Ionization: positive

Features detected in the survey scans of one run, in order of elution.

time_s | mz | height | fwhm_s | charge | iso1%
991 | 129.989 | 1.5e1 | 6 | - | -
991 | 170.102 | 1.1e1 | 9 | - | -
991 | 533.480 | 8.1e0 | 3 | - | -
991 | 113.014 | 7.1e0 | 9 | - | -
992 | 606.585 | 3.1e1 | 5 | - | -
992 | 552.554 | 3.0e1 | 6 | - | -
992 | 615.146 | 1.4e1 | 7 | - | -
992 | 359.245 | 1.4e1 | 5 | - | -
992 | 927.244 | 1.3e1 | 4 | - | -
992 | 674.648 | 1.1e1 | 3 | - | -
992 | 443.339 | 1.7e1 | 11 | - | -
992 | 498.509 | 1.1e1 | 3 | - | -
992 | 112.096 | 1.1e1 | 4 | - | -
992 | 142.099 | 1.0e1 | 5 | - | -
993 | 592.580 | 2.4e1 | 3 | - | -
993 | 574.531 | 1.9e1 | 14 | - | -
993 | 522.497 | 1.6e1 | 6 | - | -
993 | 473.338 | 9.1e0 | 6 | - | -
993 | 274.172 | 9.1e0 | 5 | - | -
993 | 494.472 | 1.6e1 | 7 | - | -
993 | 521.491 | 1.1e1 | 6 | - | -
993 | 129.994 | 9.1e0 | 5 | - | -
993 | 112.519 | 6.9e0 | 5 | - | -
994 | 139.989 | 2.5e1 | 5 | - | -
994 | 105.954 | 1.7e1 | 15 | - | -
994 | 182.192 | 2.4e1 | 6 | - | -
994 | 650.663 | 1.6e1 | 6 | - | -
994 | 719.740 | 5.1e0 | 5 | - | -
995 | 632.614 | 2.4e1 | 6 | - | -
995 | 588.547 | 1.8e1 | 4 | - | -
995 | 603.550 | 1.1e1 | 4 | - | -
995 | 601.543 | 1.0e1 | 6 | - | -
995 | 575.399 | 1.2e1 | 3 | - | -
996 | 582.592 | 3.2e1 | 11 | - | -
996 | 217.108 | 2.3e1 | 4 | - | -
996 | 215.127 | 2.1e1 | 10 | - | -
996 | 579.585 | 8.3e0 | 5 | - | -
996 | 795.566 | 5.1e0 | 5 | - | -
996 | 441.390 | 4.1e0 | 4 | - | -
997 | 634.640 | 2.3e1 | 4 | - | -
